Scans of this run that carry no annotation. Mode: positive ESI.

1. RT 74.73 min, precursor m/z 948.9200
BEGIN PEAKS
931.8431 (100.0)
931.0155 (32.1)
905.1193 (24.6)
691.6525 (26.6)
689.6373 (18.5)
677.7715 (26.2)
675.7745 (59.6)
664.6965 (70.2)
661.6276 (25.9)
649.6365 (87.1)
647.7307 (30.7)
629.6443 (40.8)
603.5751 (53.5)
565.6757 (28.9)
563.6219 (19.7)
551.6265 (19.8)
311.3284 (22.8)
302.9734 (22.9)
END PEAKS

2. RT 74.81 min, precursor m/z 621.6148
BEGIN PEAKS
604.4764 (19.6)
603.4883 (27.1)
565.5101 (23.8)
365.3560 (100.0)
309.3848 (54.0)
297.3131 (48.7)
281.3222 (22.9)
253.2320 (31.8)
239.1940 (41.3)
225.1961 (54.9)
211.1991 (43.0)
197.1964 (41.9)
183.2233 (34.2)
169.1455 (25.1)
165.0881 (14.1)
155.0784 (35.4)
141.1757 (30.1)
113.1288 (17.2)
END PEAKS

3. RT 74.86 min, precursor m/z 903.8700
BEGIN PEAKS
886.8696 (7.1)
675.7726 (2.2)
647.6637 (100.0)
621.6305 (5.4)
619.6243 (16.8)
604.6677 (19.8)
603.5691 (9.8)
602.6424 (2.2)
591.5237 (2.6)
579.6177 (3.3)
551.5199 (10.0)
537.5225 (2.0)
END PEAKS

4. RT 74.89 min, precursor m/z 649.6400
BEGIN PEAKS
632.6152 (25.7)
631.5825 (44.4)
593.4113 (22.7)
393.3979 (62.4)
392.4124 (100.0)
391.3694 (35.3)
375.4512 (34.0)
374.3980 (41.4)
373.3765 (14.4)
366.3899 (14.7)
365.4225 (22.7)
337.3650 (16.9)
309.3434 (24.0)
297.3307 (15.9)
239.2824 (32.7)
211.1738 (17.8)
197.1817 (27.2)
183.1782 (17.2)
END PEAKS

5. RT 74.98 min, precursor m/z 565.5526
BEGIN PEAKS
548.4809 (29.7)
547.4423 (20.8)
341.3917 (12.3)
325.2129 (11.4)
310.3076 (7.8)
309.2272 (100.0)
297.2671 (21.5)
291.2673 (28.2)
281.3503 (19.5)
267.2617 (9.0)
253.3077 (40.9)
239.2454 (13.9)
197.2090 (23.4)
183.1472 (17.0)
169.1497 (25.6)
155.0582 (12.6)
141.1696 (15.1)
127.1128 (15.7)
END PEAKS

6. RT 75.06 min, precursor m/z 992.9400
BEGIN PEAKS
975.9674 (21.9)
719.7424 (51.4)
718.7506 (40.8)
717.7078 (7.7)
693.7224 (81.1)
692.7251 (66.6)
691.7103 (100.0)
690.7173 (62.8)
689.7685 (16.1)
665.6805 (10.7)
664.7681 (7.5)
607.5874 (59.3)
606.6072 (69.2)
605.5793 (20.1)
580.5435 (12.9)
579.5759 (42.8)
578.5771 (45.7)
577.5734 (18.1)
END PEAKS

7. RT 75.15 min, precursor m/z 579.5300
BEGIN PEAKS
571.5383 (20.5)
570.8259 (22.8)
562.5660 (9.7)
561.5568 (16.8)
523.4706 (7.8)
505.5224 (6.5)
453.2560 (17.5)
327.1437 (7.1)
297.3072 (7.7)
267.2228 (86.9)
266.2335 (17.9)
265.2690 (7.3)
249.2965 (27.5)
239.2142 (100.0)
221.1741 (10.3)
165.1313 (9.3)
151.1375 (11.3)
137.1645 (13.9)
END PEAKS

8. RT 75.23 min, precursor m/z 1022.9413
BEGIN PEAKS
1006.0278 (69.3)
1004.9116 (35.0)
937.7881 (8.9)
766.8286 (10.0)
742.7690 (31.2)
740.9025 (29.9)
739.6475 (32.0)
738.6393 (31.1)
737.7356 (13.3)
721.7331 (10.3)
710.6851 (12.7)
709.5914 (13.9)
677.7533 (100.0)
665.7769 (8.5)
664.7153 (11.9)
654.6934 (19.6)
626.6889 (31.9)
625.6562 (20.1)
END PEAKS

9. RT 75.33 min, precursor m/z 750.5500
BEGIN PEAKS
732.5784 (31.9)
707.5288 (10.8)
626.5626 (3.7)
609.6028 (18.0)
479.6505 (2.9)
392.3054 (25.6)
390.2541 (77.7)
387.2701 (47.4)
386.2488 (3.4)
365.2241 (6.0)
364.2849 (100.0)
361.3423 (13.8)
359.2807 (9.1)
184.1275 (6.1)
END PEAKS

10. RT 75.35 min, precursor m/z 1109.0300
BEGIN PEAKS
1109.0226 (6.5)
1092.2599 (2.7)
836.7963 (3.1)
835.8393 (100.0)
834.8496 (60.6)
833.8951 (11.3)
END PEAKS

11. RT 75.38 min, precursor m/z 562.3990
BEGIN PEAKS
553.3734 (13.1)
546.0303 (14.1)
545.4160 (100.0)
544.5463 (75.4)
532.5031 (12.2)
526.6762 (21.3)
502.4661 (10.8)
490.0594 (12.1)
464.9163 (10.5)
457.1561 (15.8)
406.4199 (17.0)
366.2003 (15.7)
295.7923 (11.7)
280.3093 (19.5)
263.2314 (11.9)
255.2055 (14.1)
245.2875 (14.2)
191.0627 (13.5)
END PEAKS

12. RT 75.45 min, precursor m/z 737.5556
BEGIN PEAKS
720.6630 (31.8)
719.6301 (24.3)
702.6893 (7.3)
679.7108 (12.9)
664.6627 (27.1)
663.5401 (52.9)
649.8613 (11.2)
627.6801 (8.6)
613.6365 (27.2)
607.5836 (8.5)
601.6761 (9.3)
591.7692 (8.6)
583.7303 (12.2)
475.3636 (21.4)
425.4289 (15.5)
369.3549 (10.0)
263.2391 (100.0)
184.0956 (11.2)
END PEAKS

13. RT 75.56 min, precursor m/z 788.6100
BEGIN PEAKS
771.6867 (4.1)
770.5243 (3.9)
745.6388 (2.6)
729.6479 (3.8)
603.6615 (13.3)
524.4016 (2.4)
185.0661 (5.8)
184.0316 (100.0)
END PEAKS

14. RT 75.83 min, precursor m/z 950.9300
BEGIN PEAKS
933.8505 (16.0)
915.7101 (3.1)
695.8216 (2.7)
691.7373 (10.6)
677.7585 (100.0)
676.6424 (4.9)
667.5387 (4.5)
663.7510 (57.3)
651.6194 (11.3)
649.6816 (18.0)
635.6239 (3.8)
631.6815 (3.5)
605.6064 (6.6)
603.5415 (4.8)
579.6447 (2.9)
565.5583 (63.8)
551.5923 (30.5)
537.5313 (2.7)
END PEAKS

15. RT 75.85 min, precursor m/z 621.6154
BEGIN PEAKS
604.5916 (17.7)
603.6353 (23.1)
565.4770 (22.7)
365.3568 (100.0)
309.3064 (50.1)
298.2875 (7.9)
297.3091 (44.3)
281.3268 (7.7)
267.3281 (10.8)
253.2272 (24.5)
239.3030 (45.8)
225.2604 (37.8)
211.2507 (39.4)
183.2200 (37.7)
169.2092 (50.0)
155.1183 (43.8)
141.0796 (15.9)
113.0845 (7.6)
END PEAKS

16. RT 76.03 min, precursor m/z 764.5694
BEGIN PEAKS
747.5583 (9.4)
746.8267 (14.6)
746.0665 (8.8)
729.5782 (10.2)
721.7053 (5.6)
705.6161 (22.1)
623.5240 (100.0)
579.6740 (7.7)
521.5851 (18.8)
519.3973 (7.5)
507.4850 (11.1)
493.5524 (27.3)
477.4747 (6.3)
465.3998 (7.7)
387.3879 (8.3)
378.3135 (26.9)
185.0810 (7.1)
184.0523 (31.2)
END PEAKS

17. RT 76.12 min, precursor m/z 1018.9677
BEGIN PEAKS
1001.9952 (9.5)
745.7933 (12.7)
719.7313 (68.2)
718.4280 (3.6)
717.7291 (96.2)
691.7024 (13.2)
689.7776 (16.7)
663.6796 (5.7)
661.6424 (5.8)
635.6739 (3.1)
633.6290 (25.1)
606.2579 (3.8)
605.5832 (100.0)
577.6035 (4.5)
END PEAKS

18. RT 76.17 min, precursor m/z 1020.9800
BEGIN PEAKS
1003.9955 (14.9)
747.8282 (8.7)
721.7342 (60.0)
720.7368 (44.8)
719.7237 (100.0)
718.7244 (61.5)
717.7169 (11.7)
693.7661 (7.6)
692.7075 (11.7)
691.7773 (20.3)
690.6722 (12.6)
663.7565 (20.6)
635.6459 (17.7)
634.6568 (18.0)
633.6727 (7.2)
607.6734 (50.1)
606.5874 (70.8)
605.5786 (25.8)
END PEAKS

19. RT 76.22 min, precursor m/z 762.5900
BEGIN PEAKS
745.6715 (2.2)
744.5969 (3.5)
720.3993 (2.3)
719.5990 (3.9)
621.6310 (2.5)
577.5691 (10.3)
378.3182 (4.8)
186.1141 (9.2)
185.0185 (20.2)
184.0174 (100.0)
END PEAKS

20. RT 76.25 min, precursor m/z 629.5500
BEGIN PEAKS
612.5729 (3.8)
611.7533 (6.1)
346.3113 (2.9)
345.2385 (28.4)
343.3424 (20.4)
342.2808 (40.9)
341.2912 (100.0)
339.2706 (2.8)
289.3132 (5.9)
285.1961 (2.9)
271.2878 (13.3)
270.2690 (2.8)
267.2651 (5.4)
203.1597 (3.6)
189.1667 (2.7)
173.1938 (2.8)
163.1357 (3.0)
131.1136 (3.3)
END PEAKS

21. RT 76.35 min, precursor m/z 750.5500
BEGIN PEAKS
732.6435 (37.0)
707.5955 (10.5)
663.8125 (2.5)
626.7211 (3.4)
609.4537 (9.4)
510.4117 (3.2)
479.3494 (2.6)
457.3396 (3.0)
392.3479 (26.6)
390.2844 (62.0)
387.3904 (39.6)
386.2729 (2.2)
365.3545 (6.8)
364.2395 (100.0)
361.3018 (18.2)
359.3834 (7.4)
266.2908 (6.2)
184.0244 (3.4)
END PEAKS

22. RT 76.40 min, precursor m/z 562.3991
BEGIN PEAKS
554.1885 (14.0)
545.5343 (39.7)
544.5188 (100.0)
532.9288 (6.7)
527.2085 (10.7)
520.6851 (7.0)
502.8126 (9.3)
499.2119 (6.8)
477.7445 (9.5)
475.4251 (11.1)
458.3882 (8.0)
432.4447 (10.1)
421.8395 (8.9)
324.1252 (8.6)
293.2413 (7.3)
280.2267 (7.2)
255.1901 (7.3)
219.2795 (8.5)
END PEAKS

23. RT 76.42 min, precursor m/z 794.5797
BEGIN PEAKS
785.5898 (5.7)
777.7959 (13.4)
776.8076 (18.7)
735.7186 (36.3)
653.6224 (100.0)
611.8673 (8.4)
563.5180 (7.0)
551.6650 (11.3)
549.5809 (31.1)
537.6362 (11.5)
535.4938 (16.5)
523.5217 (78.2)
521.5747 (44.8)
509.5680 (10.4)
495.4664 (15.4)
459.3553 (13.3)
457.3154 (12.0)
184.0447 (68.4)
END PEAKS

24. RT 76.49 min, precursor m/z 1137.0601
BEGIN PEAKS
863.8510 (100.0)
862.8569 (52.1)
861.8782 (11.2)
835.8105 (32.5)
834.8143 (19.4)
833.8980 (3.3)
END PEAKS

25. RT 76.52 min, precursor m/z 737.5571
BEGIN PEAKS
720.5753 (14.1)
719.7230 (30.9)
695.3737 (9.9)
663.6217 (40.7)
613.6185 (15.1)
611.5551 (6.7)
601.7092 (25.6)
591.7983 (10.7)
583.7134 (11.4)
519.1269 (5.9)
494.5401 (6.5)
475.3458 (24.0)
425.4415 (13.0)
378.2656 (8.6)
339.2603 (6.9)
283.2308 (6.4)
263.2064 (100.0)
184.0731 (18.5)
END PEAKS

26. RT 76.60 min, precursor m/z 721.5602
BEGIN PEAKS
704.6452 (39.3)
703.9808 (12.2)
700.4710 (2.9)
691.5284 (3.2)
689.3369 (4.8)
662.1965 (5.1)
661.5383 (39.0)
606.5169 (39.9)
605.7429 (3.4)
597.5837 (19.1)
596.4825 (4.1)
595.4301 (68.4)
580.6103 (7.1)
575.6377 (2.8)
469.2319 (4.3)
363.3455 (3.6)
184.9976 (20.9)
184.0408 (100.0)
END PEAKS

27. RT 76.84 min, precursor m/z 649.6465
BEGIN PEAKS
632.5824 (31.6)
631.5667 (43.4)
593.3721 (9.5)
393.4671 (100.0)
339.3575 (10.5)
337.3474 (60.6)
297.2839 (40.5)
281.3154 (23.5)
257.2375 (10.2)
239.2773 (55.2)
225.1935 (25.9)
211.1439 (30.0)
197.2103 (45.7)
183.2217 (33.1)
169.1996 (35.3)
155.1450 (39.5)
141.1743 (11.5)
127.0746 (13.3)
END PEAKS

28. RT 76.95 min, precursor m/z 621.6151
BEGIN PEAKS
604.5432 (38.3)
603.5707 (94.3)
583.6336 (32.6)
577.5810 (23.7)
565.4128 (30.7)
561.7551 (20.2)
561.0035 (28.9)
365.4402 (25.8)
353.3535 (42.4)
319.3984 (27.0)
309.3256 (100.0)
291.3392 (19.3)
281.2747 (40.2)
253.3139 (21.3)
211.2108 (45.1)
197.2317 (52.9)
169.2014 (31.8)
155.1547 (51.9)
END PEAKS

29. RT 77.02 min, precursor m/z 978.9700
BEGIN PEAKS
972.2897 (8.0)
961.6222 (12.9)
943.8102 (9.2)
897.7355 (7.7)
895.3549 (8.9)
793.6122 (8.9)
719.7336 (15.6)
705.7722 (100.0)
697.7633 (6.9)
691.7042 (85.9)
679.5163 (6.5)
677.7465 (99.8)
663.6826 (9.1)
649.6535 (8.1)
593.6545 (20.6)
579.6139 (72.2)
566.2916 (6.3)
565.5621 (62.3)
END PEAKS

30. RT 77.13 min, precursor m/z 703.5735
BEGIN PEAKS
685.5947 (24.1)
605.5772 (2.9)
419.4788 (3.4)
391.4791 (6.9)
373.3723 (4.9)
365.2588 (16.1)
364.2318 (23.0)
340.3225 (4.7)
339.2677 (4.5)
184.8325 (3.7)
183.9832 (100.0)
END PEAKS

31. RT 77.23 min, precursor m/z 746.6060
BEGIN PEAKS
728.4262 (3.6)
704.6133 (2.4)
703.5629 (16.0)
605.5909 (100.0)
185.0953 (2.7)
184.0360 (99.7)
END PEAKS

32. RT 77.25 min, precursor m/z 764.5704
BEGIN PEAKS
746.6174 (23.3)
721.5368 (19.3)
705.5939 (43.9)
663.4941 (13.5)
627.7625 (10.6)
623.5967 (100.0)
521.5286 (30.1)
507.5109 (7.5)
493.5121 (66.8)
491.5511 (15.4)
475.2586 (7.5)
465.6640 (8.8)
437.4020 (9.2)
404.3697 (9.4)
387.3306 (25.3)
186.1505 (8.2)
185.0883 (16.5)
184.0236 (49.9)
END PEAKS

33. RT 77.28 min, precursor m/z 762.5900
BEGIN PEAKS
719.4987 (2.5)
621.5382 (2.4)
577.5865 (14.8)
506.4410 (2.3)
378.3555 (6.8)
186.0048 (10.3)
185.0186 (24.0)
184.0145 (100.0)
END PEAKS

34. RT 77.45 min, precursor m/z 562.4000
BEGIN PEAKS
553.8165 (17.6)
545.3251 (42.5)
544.4729 (100.0)
535.1964 (7.7)
526.5063 (14.1)
524.2678 (10.3)
516.3853 (8.5)
502.5035 (17.5)
474.5330 (10.8)
340.2255 (7.8)
325.0839 (8.3)
297.3207 (7.3)
281.3167 (13.5)
280.2981 (11.7)
262.8430 (9.0)
255.2424 (8.6)
224.2377 (7.4)
132.1352 (7.3)
END PEAKS

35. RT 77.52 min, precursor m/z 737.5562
BEGIN PEAKS
720.2733 (16.7)
719.4647 (48.9)
664.6122 (12.0)
663.5767 (56.5)
639.6081 (10.7)
632.4970 (14.4)
613.6464 (38.3)
602.5906 (12.3)
601.6530 (33.9)
591.6516 (13.2)
583.6479 (20.0)
571.4326 (15.6)
519.4266 (11.8)
475.3286 (28.0)
319.2743 (15.5)
263.2281 (100.0)
211.0647 (9.8)
184.0371 (25.0)
END PEAKS

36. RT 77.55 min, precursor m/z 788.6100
BEGIN PEAKS
771.6268 (5.4)
770.8112 (4.5)
745.5618 (4.2)
730.6319 (2.3)
729.6246 (9.0)
647.7017 (3.8)
603.5933 (15.5)
185.0769 (4.4)
184.0379 (100.0)
END PEAKS

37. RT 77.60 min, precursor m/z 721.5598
BEGIN PEAKS
705.3791 (4.2)
704.5710 (39.7)
703.6890 (20.7)
661.6313 (45.7)
651.7741 (4.2)
620.4849 (5.0)
619.0712 (4.4)
606.3778 (47.1)
601.9685 (6.6)
597.5676 (21.0)
595.3345 (94.5)
586.0999 (4.4)
581.5082 (6.2)
580.7502 (4.9)
496.3707 (5.8)
469.1676 (12.1)
185.0466 (20.1)
184.0072 (100.0)
END PEAKS

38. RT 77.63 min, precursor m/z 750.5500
BEGIN PEAKS
732.5645 (27.5)
707.6321 (6.4)
626.5872 (2.5)
609.5626 (12.3)
507.5025 (3.0)
392.3314 (24.2)
391.3646 (3.2)
390.2875 (78.1)
387.2785 (48.0)
386.3419 (2.8)
366.3704 (5.4)
365.2387 (7.9)
364.2366 (100.0)
361.3510 (15.5)
359.2905 (7.0)
266.2717 (2.9)
184.1466 (2.7)
END PEAKS

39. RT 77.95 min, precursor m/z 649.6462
BEGIN PEAKS
632.7125 (55.1)
631.6779 (100.0)
594.5511 (20.2)
593.4535 (33.5)
576.2856 (13.6)
562.4982 (13.8)
519.3060 (24.5)
367.3499 (12.5)
365.3506 (47.5)
337.3791 (16.4)
325.3638 (24.2)
267.2795 (13.0)
253.2537 (17.4)
197.2349 (20.9)
183.1252 (30.3)
169.1418 (36.6)
155.1781 (21.8)
141.1598 (17.3)
END PEAKS

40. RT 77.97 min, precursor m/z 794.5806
BEGIN PEAKS
777.6971 (15.4)
776.7050 (7.6)
736.6451 (4.5)
735.6884 (45.6)
734.6295 (4.5)
653.6307 (100.0)
652.7250 (4.9)
611.5848 (4.5)
551.5293 (14.1)
549.5457 (36.8)
537.4888 (13.3)
535.5090 (17.2)
523.5206 (73.5)
521.5081 (33.6)
495.5503 (13.9)
459.4122 (5.3)
199.0074 (4.8)
184.0172 (55.3)
END PEAKS

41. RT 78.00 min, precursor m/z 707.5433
BEGIN PEAKS
690.6990 (2.1)
689.5575 (11.6)
671.4493 (2.1)
651.5149 (2.5)
647.5250 (2.2)
606.5327 (2.8)
592.3209 (6.6)
583.5615 (5.8)
581.5113 (5.7)
580.3347 (3.7)
566.8630 (2.7)
451.4070 (2.1)
436.3687 (2.4)
421.2419 (2.2)
337.2538 (2.0)
186.0728 (3.7)
185.0498 (19.7)
184.0403 (100.0)
END PEAKS

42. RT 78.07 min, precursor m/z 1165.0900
BEGIN PEAKS
891.8771 (100.0)
890.8784 (57.7)
889.9183 (11.7)
864.6830 (2.1)
863.8638 (86.7)
862.8550 (61.1)
861.9828 (12.7)
END PEAKS

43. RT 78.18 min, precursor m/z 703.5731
BEGIN PEAKS
695.3484 (3.2)
686.7419 (2.9)
685.6932 (20.3)
605.6033 (3.2)
365.2608 (14.9)
364.3820 (12.9)
340.3226 (5.1)
184.9704 (3.6)
184.0320 (100.0)
END PEAKS

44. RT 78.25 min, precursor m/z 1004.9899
BEGIN PEAKS
991.5891 (36.5)
987.9350 (100.0)
986.8940 (68.0)
941.4795 (38.3)
919.6194 (37.6)
904.6255 (37.4)
903.6683 (49.9)
887.9318 (86.1)
873.4633 (84.2)
768.4927 (29.4)
733.9175 (54.4)
705.8445 (51.0)
663.4177 (41.2)
618.4707 (41.4)
605.8805 (36.7)
589.6223 (58.2)
526.8674 (28.4)
520.4257 (82.6)
END PEAKS

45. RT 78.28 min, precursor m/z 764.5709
BEGIN PEAKS
747.9867 (6.4)
746.6072 (27.3)
729.6556 (5.4)
705.5570 (14.2)
627.6079 (5.2)
623.5714 (100.0)
579.4697 (10.0)
521.5714 (14.7)
519.4351 (7.2)
507.5245 (11.4)
493.5522 (33.6)
467.2562 (8.1)
465.4346 (6.2)
387.3719 (5.0)
378.3140 (29.2)
186.1495 (7.8)
185.1193 (7.1)
183.9796 (41.4)
END PEAKS

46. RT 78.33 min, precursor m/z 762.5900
BEGIN PEAKS
745.6992 (4.2)
744.7175 (4.4)
621.5856 (4.8)
577.5770 (9.6)
385.2319 (2.3)
378.2339 (5.0)
185.9836 (8.3)
185.0453 (25.1)
184.0069 (100.0)
END PEAKS

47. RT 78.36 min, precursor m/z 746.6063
BEGIN PEAKS
729.7405 (3.6)
728.8695 (2.2)
704.5460 (2.9)
703.5010 (23.9)
623.5365 (2.1)
622.6174 (2.2)
605.5834 (97.0)
185.0641 (2.1)
184.0203 (100.0)
END PEAKS

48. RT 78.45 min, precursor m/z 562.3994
BEGIN PEAKS
545.5441 (64.4)
544.5707 (100.0)
527.5126 (12.7)
526.5904 (13.3)
489.5492 (8.0)
477.0769 (15.4)
475.3618 (12.9)
413.4994 (12.6)
394.1018 (12.7)
385.2855 (8.8)
377.3156 (10.6)
353.2796 (9.9)
314.3258 (11.0)
311.2969 (10.3)
256.1831 (9.3)
238.1467 (16.1)
221.1804 (10.0)
191.0763 (8.8)
END PEAKS

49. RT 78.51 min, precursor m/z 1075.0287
BEGIN PEAKS
1058.1082 (6.9)
801.9207 (5.3)
775.8890 (30.0)
773.7908 (2.2)
745.8903 (2.1)
717.8221 (9.5)
691.7905 (10.1)
690.8275 (2.1)
689.6907 (100.0)
663.7167 (9.9)
661.6542 (23.2)
END PEAKS

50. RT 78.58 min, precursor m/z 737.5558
BEGIN PEAKS
720.5048 (34.1)
719.6313 (76.8)
702.2162 (10.5)
677.4152 (29.5)
664.6454 (15.8)
663.5728 (78.9)
613.4480 (33.2)
601.4836 (22.2)
597.3647 (8.9)
591.6729 (29.6)
481.4771 (16.1)
480.3229 (10.4)
475.4247 (18.3)
474.4601 (9.8)
473.3422 (11.0)
345.2449 (12.3)
263.3140 (100.0)
184.1393 (25.6)
END PEAKS

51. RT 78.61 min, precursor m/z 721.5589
BEGIN PEAKS
704.5749 (48.5)
703.6583 (15.7)
686.6210 (3.9)
665.2573 (6.7)
661.5573 (36.1)
606.4777 (31.1)
605.5324 (3.5)
597.6044 (26.2)
596.3852 (4.7)
595.4554 (100.0)
580.5208 (8.8)
578.4965 (4.3)
533.4647 (3.2)
483.4230 (6.6)
479.7781 (5.3)
469.2552 (12.7)
185.0188 (12.6)
184.0170 (54.1)
END PEAKS

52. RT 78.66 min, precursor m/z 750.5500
BEGIN PEAKS
741.7022 (3.4)
733.6044 (2.6)
732.5804 (40.3)
707.4915 (5.9)
626.6407 (3.7)
609.6650 (13.3)
392.2983 (25.3)
390.2433 (69.0)
387.2766 (46.0)
386.2977 (2.6)
385.3374 (2.5)
365.2643 (7.4)
364.2209 (100.0)
361.2538 (19.1)
359.2955 (4.4)
184.0527 (2.9)
END PEAKS

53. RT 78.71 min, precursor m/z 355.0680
BEGIN PEAKS
339.1646 (4.9)
337.3267 (15.4)
336.3790 (4.2)
299.2472 (12.2)
295.0746 (8.8)
285.1394 (12.1)
268.9501 (4.4)
267.7409 (2.5)
267.0009 (100.0)
255.0880 (3.8)
103.1278 (4.7)
END PEAKS

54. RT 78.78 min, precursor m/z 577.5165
BEGIN PEAKS
577.5111 (100.0)
569.1514 (13.3)
560.5992 (3.1)
559.6005 (5.7)
521.5165 (2.9)
503.5862 (12.9)
341.2323 (2.6)
321.2422 (15.5)
313.3242 (3.9)
266.2142 (3.1)
265.1927 (49.2)
247.2803 (8.4)
239.1902 (28.0)
237.1682 (5.1)
165.0975 (3.7)
149.0683 (4.2)
137.1768 (3.1)
135.0398 (2.6)
END PEAKS

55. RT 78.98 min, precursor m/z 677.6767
BEGIN PEAKS
661.5332 (28.4)
660.4857 (100.0)
659.6150 (43.4)
635.6387 (7.5)
621.5020 (60.0)
617.4885 (49.6)
375.4315 (64.4)
369.3400 (10.9)
337.3442 (32.0)
325.3783 (36.5)
281.2958 (11.4)
239.1825 (18.6)
225.1903 (17.5)
211.2615 (21.4)
197.1981 (20.3)
184.1323 (8.1)
169.1470 (20.5)
155.0574 (14.2)
END PEAKS

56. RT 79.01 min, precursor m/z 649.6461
BEGIN PEAKS
632.5603 (38.1)
631.5511 (100.0)
619.7122 (9.6)
593.5024 (20.0)
589.6184 (13.5)
393.4466 (28.5)
375.4426 (32.9)
365.3747 (15.4)
339.2597 (17.8)
337.3845 (15.3)
309.3002 (11.3)
297.2670 (15.6)
291.2965 (9.8)
267.2453 (10.8)
253.2896 (10.7)
239.2455 (24.5)
197.2213 (9.8)
155.1798 (12.2)
END PEAKS

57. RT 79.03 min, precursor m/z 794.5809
BEGIN PEAKS
777.6829 (14.6)
776.7996 (7.0)
736.6800 (7.2)
735.6644 (43.4)
653.6916 (100.0)
577.6655 (9.5)
551.6592 (16.2)
549.5334 (37.9)
537.5888 (8.2)
535.6160 (18.2)
523.5565 (73.5)
522.5409 (6.5)
521.5949 (40.8)
509.4445 (8.9)
495.5449 (23.0)
459.3688 (9.5)
457.3722 (8.2)
184.0652 (45.6)
END PEAKS

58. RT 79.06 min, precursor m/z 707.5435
BEGIN PEAKS
689.5486 (13.8)
672.1565 (3.0)
664.9581 (4.8)
647.7211 (6.8)
609.6038 (3.3)
583.5894 (7.8)
581.4356 (9.0)
580.5308 (6.4)
577.4007 (3.5)
478.3498 (3.3)
465.4298 (4.1)
451.3684 (4.0)
449.5479 (3.3)
309.3794 (2.9)
280.2452 (5.2)
213.0168 (5.3)
184.9986 (23.6)
184.0276 (100.0)
END PEAKS

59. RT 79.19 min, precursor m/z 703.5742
BEGIN PEAKS
686.8038 (2.0)
685.6780 (17.1)
605.5726 (3.0)
569.0645 (2.4)
365.3322 (9.8)
364.2184 (11.5)
340.3057 (2.6)
339.3848 (3.1)
184.0253 (100.0)
END PEAKS

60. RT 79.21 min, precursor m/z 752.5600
BEGIN PEAKS
734.6786 (19.7)
709.6871 (2.6)
693.6220 (3.1)
628.6212 (2.3)
611.6099 (8.7)
481.4393 (2.2)
392.3038 (100.0)
391.2835 (3.6)
390.3644 (3.8)
389.3449 (6.8)
365.3470 (2.2)
364.2695 (17.8)
361.2698 (25.8)
294.3285 (2.3)
END PEAKS

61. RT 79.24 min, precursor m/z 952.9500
BEGIN PEAKS
935.9756 (100.0)
935.1291 (35.0)
906.9564 (16.0)
867.5215 (65.4)
772.8268 (21.2)
767.2955 (18.7)
762.7225 (18.4)
712.0609 (22.3)
707.6774 (21.6)
692.5610 (19.8)
656.3481 (32.6)
651.7426 (54.4)
640.9412 (20.3)
609.6313 (20.0)
605.7499 (17.8)
532.6658 (19.8)
510.6708 (16.2)
476.7172 (16.7)
END PEAKS

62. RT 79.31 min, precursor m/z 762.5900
BEGIN PEAKS
745.7930 (2.5)
744.9350 (2.6)
719.5244 (3.6)
621.6398 (2.9)
577.5481 (10.4)
378.3402 (6.2)
186.0600 (8.4)
185.0178 (23.7)
184.0287 (100.0)
END PEAKS

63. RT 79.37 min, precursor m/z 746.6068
BEGIN PEAKS
729.5601 (5.6)
728.5054 (4.3)
704.4788 (8.4)
703.4877 (28.1)
623.5758 (3.4)
605.5886 (93.7)
463.4243 (2.1)
184.9488 (3.3)
183.9994 (100.0)
END PEAKS

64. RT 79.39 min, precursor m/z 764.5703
BEGIN PEAKS
747.6703 (15.5)
746.6832 (23.7)
729.7808 (8.2)
705.5285 (16.2)
663.5891 (4.6)
623.5192 (100.0)
579.6423 (5.1)
577.5480 (7.9)
547.5229 (6.8)
521.5074 (20.1)
507.4996 (8.3)
493.4004 (29.2)
465.5354 (7.2)
387.3374 (8.2)
378.3901 (21.2)
339.3765 (4.9)
185.0802 (8.6)
184.0511 (33.9)
END PEAKS

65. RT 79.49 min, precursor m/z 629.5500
BEGIN PEAKS
612.4911 (6.3)
611.6113 (2.4)
555.5227 (3.6)
345.2717 (25.5)
343.3044 (31.2)
342.2971 (46.0)
341.3145 (100.0)
327.3528 (2.8)
325.2926 (2.4)
289.2879 (5.4)
271.1499 (9.9)
270.2599 (2.4)
267.3186 (5.2)
203.1427 (2.9)
201.1255 (3.3)
189.1389 (2.4)
175.1112 (3.2)
163.1833 (2.4)
END PEAKS

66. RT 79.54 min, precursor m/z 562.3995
BEGIN PEAKS
554.1749 (21.4)
545.5400 (22.5)
544.6378 (100.0)
527.4154 (7.8)
526.5880 (11.7)
506.3458 (13.5)
504.6702 (7.6)
501.8750 (8.9)
481.1755 (10.4)
324.2396 (9.4)
308.8829 (7.7)
297.9955 (12.7)
288.3111 (7.2)
284.0239 (9.4)
280.3304 (19.4)
263.2093 (10.9)
238.2783 (9.7)
195.1319 (10.0)
END PEAKS

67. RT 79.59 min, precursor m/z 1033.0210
BEGIN PEAKS
1024.1315 (47.2)
996.9495 (44.4)
973.7148 (59.2)
971.7706 (53.5)
948.6781 (100.0)
947.6238 (75.2)
945.3152 (42.8)
901.5511 (38.2)
867.4171 (38.5)
846.0461 (35.7)
782.6487 (55.2)
766.8621 (34.4)
703.9057 (44.4)
697.7728 (40.8)
457.3154 (32.6)
424.6728 (44.5)
371.7685 (39.2)
271.2964 (32.6)
END PEAKS

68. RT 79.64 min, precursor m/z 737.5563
BEGIN PEAKS
720.4903 (26.0)
719.7463 (22.1)
695.5871 (9.3)
679.4955 (13.0)
677.6290 (10.0)
663.5170 (51.1)
653.3558 (10.4)
613.5899 (16.6)
601.5855 (16.0)
545.4940 (9.8)
528.9544 (15.7)
519.3758 (12.2)
507.8691 (10.2)
493.6721 (10.7)
263.2995 (100.0)
210.9506 (9.8)
184.0704 (15.0)
155.0030 (10.3)
END PEAKS

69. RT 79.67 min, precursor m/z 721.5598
BEGIN PEAKS
712.9009 (5.0)
709.5188 (3.3)
704.5385 (31.4)
703.7374 (21.2)
694.0260 (3.7)
661.6757 (35.0)
660.9496 (7.5)
606.3849 (47.7)
597.5029 (19.1)
596.4221 (8.1)
595.3304 (100.0)
592.5926 (6.4)
580.7031 (5.5)
552.5700 (3.0)
519.3892 (2.8)
469.3495 (18.9)
185.0344 (12.8)
183.9983 (61.0)
END PEAKS

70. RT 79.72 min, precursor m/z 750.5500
BEGIN PEAKS
732.5598 (42.0)
707.5835 (7.6)
626.5273 (8.7)
609.5718 (20.2)
392.2695 (27.6)
390.2750 (64.8)
387.2656 (43.1)
386.3285 (2.7)
365.3221 (7.7)
364.2407 (100.0)
361.3439 (18.8)
359.3061 (8.7)
184.0018 (4.9)
END PEAKS

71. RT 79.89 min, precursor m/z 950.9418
BEGIN PEAKS
933.7990 (100.0)
908.5204 (18.7)
866.5933 (13.6)
865.8626 (17.5)
819.5265 (10.2)
691.6273 (28.6)
679.6670 (19.3)
677.7336 (58.3)
669.6578 (16.7)
651.6008 (36.0)
649.6590 (18.3)
631.5643 (18.9)
629.5884 (15.8)
613.6254 (14.8)
605.6934 (57.2)
603.5877 (14.9)
499.2192 (13.4)
229.1408 (14.9)
END PEAKS

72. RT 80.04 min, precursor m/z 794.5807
BEGIN PEAKS
777.6348 (11.2)
776.6610 (10.1)
736.6466 (11.6)
735.5544 (39.2)
653.6763 (100.0)
614.5685 (7.3)
551.5829 (13.2)
550.5165 (6.1)
549.5782 (35.7)
537.5884 (15.9)
536.5140 (7.2)
535.5657 (20.6)
523.4797 (70.0)
521.5066 (38.9)
509.4174 (7.8)
495.5159 (15.4)
457.3289 (5.3)
184.0221 (59.6)
END PEAKS

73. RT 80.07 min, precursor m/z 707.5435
BEGIN PEAKS
689.6013 (5.1)
649.4910 (2.3)
606.4361 (4.2)
595.4335 (4.3)
592.4144 (4.2)
583.6212 (4.3)
581.5174 (8.6)
580.6292 (3.1)
566.6221 (3.0)
561.7441 (3.5)
551.5493 (3.5)
464.3133 (3.1)
437.3447 (3.5)
185.9186 (5.2)
185.0484 (23.1)
184.0086 (100.0)
END PEAKS

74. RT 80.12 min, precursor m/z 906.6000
BEGIN PEAKS
906.5993 (48.6)
889.7903 (18.0)
889.0024 (9.7)
848.2834 (14.2)
821.6368 (100.0)
747.5365 (10.1)
661.5988 (8.0)
650.5078 (8.8)
646.6299 (16.9)
635.6426 (11.5)
624.6550 (8.1)
607.7037 (46.9)
606.6745 (14.5)
605.6834 (41.1)
579.7402 (8.7)
577.5256 (11.2)
287.0398 (9.1)
283.3351 (8.2)
END PEAKS

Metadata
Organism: Homo sapiens
Acquired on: LTQ Orbitrap Velos
Preparation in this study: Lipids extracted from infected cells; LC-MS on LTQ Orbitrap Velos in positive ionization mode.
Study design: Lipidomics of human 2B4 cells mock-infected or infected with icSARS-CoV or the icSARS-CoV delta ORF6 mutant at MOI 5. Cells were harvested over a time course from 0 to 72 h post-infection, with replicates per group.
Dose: MOI 5
Material: cells
Strain: 2B4
Treatment: mock infection
Time: 12 h post-infection
Method: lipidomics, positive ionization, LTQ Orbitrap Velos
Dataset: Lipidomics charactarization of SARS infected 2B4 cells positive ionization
